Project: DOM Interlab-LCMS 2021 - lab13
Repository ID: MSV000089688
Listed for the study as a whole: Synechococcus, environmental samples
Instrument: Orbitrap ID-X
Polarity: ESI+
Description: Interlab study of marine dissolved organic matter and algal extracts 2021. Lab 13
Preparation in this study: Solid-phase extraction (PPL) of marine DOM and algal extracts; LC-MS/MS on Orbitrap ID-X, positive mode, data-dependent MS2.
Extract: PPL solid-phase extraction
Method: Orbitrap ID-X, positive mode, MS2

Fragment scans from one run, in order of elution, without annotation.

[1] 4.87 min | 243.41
ProductMz	rel. int.
69.14	3
70.13	24
86.18	31
123.20	2
130.22	100
173.55	2
243.35	7
243.41	9

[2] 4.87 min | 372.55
ProductMz	rel. int.
70.13	8
101.16	25
103.14	23
130.22	22
142.23	6
215.35	6
277.35	4
291.41	5
309.46	5
319.43	7
337.43	5
337.46	13
355.45	6
355.49	5
372.53	8
372.55	11
372.59	17
372.64	100

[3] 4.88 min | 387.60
ProductMz	rel. int.
129.22	3
137.20	2
233.36	1
244.35	3
257.37	2
258.38	1
285.43	36
286.43	5
312.48	3
313.49	4
341.51	1
353.47	2
372.56	10
373.56	2
387.54	2
387.60	100

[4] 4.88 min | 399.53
ProductMz	rel. int.
129.18	2
187.29	2
259.35	2
297.36	3
305.40	2
319.43	2
323.43	2
335.41	2
347.46	2
364.50	2
365.45	2
365.49	6
367.47	12
368.47	2
382.49	2
383.51	4
399.53	100
399.58	4
399.61	3

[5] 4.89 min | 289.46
ProductMz	rel. int.
69.14	5
84.13	14
86.18	59
109.17	4
116.19	24
127.20	6
144.21	34
158.24	6
159.22	6
169.25	18
176.27	100
271.38	11
289.41	13
289.44	19
289.46	10
289.49	7

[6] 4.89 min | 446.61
ProductMz	rel. int.
173.54	43
283.46	26
333.43	23
347.46	23
351.42	9
351.45	27
365.45	11
365.48	33
375.48	20
379.48	36
393.51	49
393.54	33
397.50	22
411.50	11
411.54	70
411.57	26
429.56	34
446.60	26
446.63	97
446.66	100
446.70	26

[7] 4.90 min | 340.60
ProductMz	rel. int.
69.14	4
96.18	19
113.22	10
114.20	24
209.37	53
210.38	5
226.42	7
227.40	25
228.39	3
228.41	3
322.57	87
323.57	13
340.55	2
340.60	100

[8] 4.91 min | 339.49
ProductMz	rel. int.
96.18	15
113.22	8
114.20	22
146.85	3
146.86	2
209.37	55
226.42	8
227.40	28
228.39	4
262.37	2
290.39	2
307.43	4
321.46	4
322.45	4
322.57	100
339.49	15
339.53	11
339.57	10

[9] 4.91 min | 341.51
ProductMz	rel. int.
96.18	10
97.18	4
113.22	5
114.20	14
114.22	2
115.21	7
209.37	15
210.38	30
227.40	8
227.42	4
228.40	14
323.57	81
341.47	4
341.51	4
341.55	3
341.60	100

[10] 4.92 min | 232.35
ProductMz	rel. int.
55.07	9
55.11	11
81.15	9
85.11	97
93.16	9
99.14	55
106.07	11
115.15	34
127.20	13
137.20	46
150.10	4
155.22	55
158.27	30
165.22	29
168.13	4
183.21	3
183.25	66
201.27	41
215.30	20
232.29	4
232.33	10
232.36	27
232.38	16
232.40	100

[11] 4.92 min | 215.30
ProductMz	rel. int.
55.07	31
81.11	5
81.15	24
85.11	81
85.15	19
87.13	19
91.14	17
93.16	28
95.14	35
97.12	4
99.14	30
109.17	33
115.15	29
119.20	20
123.17	9
127.17	4
127.20	26
137.20	100
137.23	22
155.22	60
165.22	34
169.22	3
183.25	16
215.34	34

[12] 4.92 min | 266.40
ProductMz	rel. int.
120.20	26
139.18	5
180.28	36
188.29	12
206.28	14
206.32	23
216.32	37
234.31	17
234.34	61
248.37	51
252.34	11
266.36	45
266.38	13
266.40	98
266.42	13
266.44	100
266.47	53

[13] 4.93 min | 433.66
ProductMz	rel. int.
81.11	2
86.18	2
98.16	3
163.26	2
164.27	4
173.30	4
173.54	3
201.32	3
262.40	3
345.52	6
381.50	4
399.52	5
416.56	3
416.59	4
417.55	2
433.59	10
433.63	28
433.66	100

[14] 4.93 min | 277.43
ProductMz	rel. int.
161.23	11
173.54	6
202.31	6
217.31	8
217.35	8
230.33	4
231.34	19
233.36	6
245.37	100
259.36	8
259.40	6
260.39	5
277.38	12
277.39	36
277.43	93
277.47	6

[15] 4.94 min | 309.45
ProductMz	rel. int.
84.13	34
116.19	4
120.20	100
121.20	3
131.18	6
144.21	16
149.21	3
166.25	67
167.26	3
186.28	9
232.33	3
246.36	6
277.39	7
292.41	9
309.45	17
309.49	6

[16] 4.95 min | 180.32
ProductMz	rel. int.
57.02	100
81.15	4
93.16	5
98.09	19
103.16	5
114.08	3
116.12	7
117.09	5
119.19	6
120.20	88
121.18	13
138.19	4
140.13	2
146.84	2
146.85	3
146.86	3
152.26	6
162.25	12
162.29	56
172.08	2
173.54	6
180.24	12
180.26	25
180.28	37
180.32	66
180.35	17

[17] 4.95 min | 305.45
ProductMz	rel. int.
173.54	9
184.22	8
186.28	9
206.29	9
229.36	38
245.37	9
246.36	29
256.39	10
273.39	22
274.31	28
274.38	21
274.42	14
287.42	17
288.41	7
288.44	17
305.42	18
305.45	100
305.49	32

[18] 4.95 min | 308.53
ProductMz	rel. int.
84.13	31
116.19	4
120.20	100
131.18	5
144.21	18
149.21	4
166.25	75
186.28	8
246.36	6
277.39	11
291.42	5
292.41	12
308.45	6
308.47	5
308.49	38
308.53	29

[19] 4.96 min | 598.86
ProductMz	rel. int.
86.18	4
110.17	5
111.15	10
127.17	4
128.20	19
142.23	4
146.84	4
146.85	5
146.86	4
155.19	4
170.25	100
171.25	5
173.55	5
184.28	10
201.28	5
202.31	13
227.33	4
243.41	5
262.39	5
305.29	4
546.67	4
555.77	5
598.84	8

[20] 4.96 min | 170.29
ProductMz	rel. int.
57.13	3
69.14	3
84.16	33
110.17	2
112.19	100
115.09	3
170.25	10
170.27	10
170.29	21

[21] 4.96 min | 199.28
ProductMz	rel. int.
55.07	2
55.99	3
74.17	19
79.13	6
85.11	3
93.16	14
97.06	3
97.16	5
107.10	4
111.15	7
111.19	5
115.09	10
121.18	5
125.13	4
135.21	12
136.08	4
139.21	16
154.22	8
163.24	8
167.19	3
167.24	7
173.54	7
181.26	100
199.28	44
199.38	9

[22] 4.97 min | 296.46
ProductMz	rel. int.
87.13	31
89.15	39
103.14	71
131.20	22
133.22	14
147.21	10
169.22	2
175.27	12
177.29	11
191.28	10
197.24	3
251.40	13
264.38	22
278.45	9
279.42	30
296.44	27
296.46	15
296.48	100
296.52	37

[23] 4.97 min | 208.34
ProductMz	rel. int.
55.07	10
79.13	15
81.11	3
81.15	18
84.16	10
95.18	10
105.17	12
109.17	75
111.15	22
112.19	52
115.09	6
123.20	30
129.08	5
133.20	14
151.19	3
151.23	100
153.21	68
165.25	35
169.25	28
170.29	33
193.28	16

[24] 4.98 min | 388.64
ProductMz	rel. int.
87.13	4
89.15	100
90.15	4
133.22	73
134.22	4
177.29	22
221.36	3
283.46	4
327.53	3
371.60	56
372.60	10
388.64	2

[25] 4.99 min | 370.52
ProductMz	rel. int.
89.15	100
133.22	68
173.54	7
177.29	17
229.31	5
247.34	5
289.39	5
317.45	7
335.45	11
335.48	6
338.46	6
353.47	10
370.52	11
370.55	18
370.59	16
370.63	6

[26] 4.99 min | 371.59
ProductMz	rel. int.
87.13	4
89.15	100
90.15	4
111.15	4
129.18	5
130.22	11
133.22	58
177.29	15
291.41	4
319.43	4
337.46	9
354.47	5
355.49	6
371.53	4
371.55	7
371.60	10

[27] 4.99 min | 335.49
ProductMz	rel. int.
202.31	3
229.32	19
230.33	10
243.35	3
271.38	5
275.41	3
303.43	100
304.44	13
335.46	4
335.49	53
335.53	6

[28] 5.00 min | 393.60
ProductMz	rel. int.
173.54	2
333.47	1
353.48	1
358.48	1
361.46	1
361.50	4
362.48	1
362.52	1
375.49	1
375.53	3
376.51	3
376.55	1
393.52	3
393.56	15
393.60	100
393.63	3

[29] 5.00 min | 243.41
ProductMz	rel. int.
70.13	55
86.18	30
130.21	100
243.41	16

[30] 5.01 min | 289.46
ProductMz	rel. int.
84.13	13
86.18	43
116.19	26
123.20	2
144.21	31
158.24	6
159.22	7
169.25	2
172.30	3
176.27	100
229.38	4
248.40	2
289.41	7
289.44	11
289.46	11
289.48	3

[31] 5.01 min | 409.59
ProductMz	rel. int.
331.46	8
332.44	10
349.49	13
359.48	10
363.51	8
375.52	9
377.51	31
378.49	9
391.54	21
391.57	8
392.52	18
392.56	12
393.55	13
409.56	46
409.59	100
409.65	15

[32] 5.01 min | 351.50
ProductMz	rel. int.
173.54	10
246.36	7
274.38	9
277.39	11
291.42	13
292.41	11
301.42	6
302.40	7
319.45	26
320.43	11
333.48	21
334.46	20
334.50	7
351.50	100
351.54	82
351.58	11

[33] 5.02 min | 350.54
ProductMz	rel. int.
173.55	3
273.39	3
277.39	5
291.42	5
301.42	3
305.45	3
310.44	4
319.44	11
332.48	5
332.51	4
333.44	2
333.47	7
350.47	7
350.51	21
350.54	100
350.58	16

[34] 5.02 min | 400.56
ProductMz	rel. int.
245.36	20
259.35	24
287.38	19
305.40	27
319.43	27
333.43	23
337.46	38
347.46	38
347.49	27
351.46	20
355.55	40
365.45	18
365.49	73
365.52	75
383.51	54
384.51	22
400.62	100

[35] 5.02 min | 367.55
ProductMz	rel. int.
173.54	4
233.36	20
290.39	3
318.41	3
327.40	2
333.46	3
335.46	6
335.49	3
336.44	3
349.49	5
350.47	4
350.51	3
350.58	6
351.49	2
367.51	10
367.55	100
367.59	4

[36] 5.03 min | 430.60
ProductMz	rel. int.
173.54	31
283.46	26
317.42	33
331.45	32
335.41	16
335.44	23
345.44	24
349.47	38
363.47	32
367.50	33
377.46	10
377.50	60
395.49	31
395.53	100
395.56	30
413.55	53
430.59	33
430.62	52
430.65	47

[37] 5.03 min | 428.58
ProductMz	rel. int.
319.43	25
333.43	52
343.42	14
347.46	36
361.45	36
365.49	45
375.48	54
375.52	52
379.48	33
393.47	17
393.51	100
393.54	53
394.51	27
410.55	27
411.50	14
411.54	92
411.57	38
428.58	48
428.61	40

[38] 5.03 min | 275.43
ProductMz	rel. int.
69.14	5
84.13	29
86.18	100
130.18	10
146.26	70
184.32	7
198.31	7
212.34	7
258.39	13
275.41	2
275.43	14

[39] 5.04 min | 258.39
ProductMz	rel. int.
69.14	20
85.11	4
130.18	16
167.24	55
172.26	12
173.55	10
181.27	10
184.32	7
198.31	29
223.32	16
227.31	16
241.35	32
258.39	34
258.40	100
258.43	21
258.44	73
258.46	12

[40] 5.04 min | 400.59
ProductMz	rel. int.
259.35	28
305.40	26
319.43	42
333.43	30
337.46	43
347.46	46
347.49	33
351.46	37
355.55	31
365.45	16
365.49	92
365.52	100
382.53	26
383.51	61
400.55	31
400.58	25
400.62	67
